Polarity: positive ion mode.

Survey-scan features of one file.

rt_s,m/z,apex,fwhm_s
43,213.921,2.3e2,4
43,224.995,2.2e2,3
43,268.955,1.9e2,4
43,184.967,1.7e2,4
43,201.981,1.5e2,4
43,270.951,1.0e2,5
43,700.811,9.9e1,4
43,613.888,9.0e1,3
43,441.885,7.8e1,4
43,701.809,7.4e1,3
44,213.919,2.7e2,6
44,413.888,2.3e2,4
44,183.969,1.6e2,4
44,415.881,1.2e2,4
44,112.972,9.0e1,4
44,255.950,7.9e1,3
44,296.950,7.3e1,4
44,214.922,7.6e1,4
46,351.825,3.0e2,2
46,404.836,1.7e2,2
47,528.762,1.2e2,3
47,276.877,8.1e1,3
47,610.730,8.0e1,2
47,444.799,7.7e1,2
47,542.738,6.9e2,3
47,544.736,3.5e2,3
47,274.880,3.1e2,3
47,526.764,2.5e2,3
47,442.801,2.1e2,2
47,190.918,1.2e2,3
47,784.610,1.2e2,2
47,291.857,1.1e2,3
47,358.840,8.0e1,2
48,290.850,2.8e3,3
48,206.885,1.6e3,2
48,122.926,1.0e3,3
48,292.852,8.9e2,3
48,458.774,5.9e2,3
48,208.891,4.8e2,3
48,460.772,2.6e2,2
48,124.927,2.0e2,3
48,294.854,1.3e2,2
48,546.732,1.0e2,3
48,792.579,7.6e1,2
49,208.977,8.7e2,2
49,112.899,6.0e2,2
49,204.876,2.8e2,3
49,175.121,2.0e2,3
50,185.038,4.3e2,4
50,171.022,2.6e2,2
50,305.142,8.2e1,3
50,296.072,7.8e1,2
50,105.115,7.2e1,3
51,186.023,1.6e2,2
51,258.114,1.0e2,3
51,130.049,4.8e2,2
51,102.057,1.4e2,3
51,174.899,1.1e2,5
52,215.024,2.2e2,3
52,104.073,1.2e2,2
52,148.063,4.6e2,7
52,147.079,3.5e2,4
53,219.031,1.6e2,5
53,455.119,7.4e2,2
53,456.129,1.2e2,3
53,457.120,9.3e1,3
54,138.056,3.9e2,3
55,116.071,4.6e2,2
55,543.136,6.9e2,3
55,325.115,4.1e2,3
55,335.070,4.1e2,2
55,343.130,2.2e2,2
55,123.059,1.4e2,3
55,685.248,9.2e1,2
55,545.140,8.6e1,4
55,163.065,7.8e1,3
56,348.073,8.4e2,2
56,127.042,2.1e2,4
56,145.054,1.2e2,4
56,217.135,7.5e1,2
56,381.070,3.4e3,7
56,382.085,8.0e2,5
56,383.085,6.5e2,6
56,723.201,4.7e2,4
56,503.215,1.9e2,2
56,544.146,1.3e2,4
56,738.163,1.2e2,3
56,1407.434,1.1e2,4
56,476.171,1.0e2,3
56,643.180,7.9e1,3
56,514.131,7.7e1,3
56,279.055,7.1e1,3
57,460.208,3.5e2,3
57,797.136,8.8e1,3
57,613.170,8.0e1,4
58,118.089,2.3e2,4
58,277.037,1.4e2,6
58,859.125,8.9e1,6
58,517.012,1.2e2,7
59,148.065,1.2e2,8
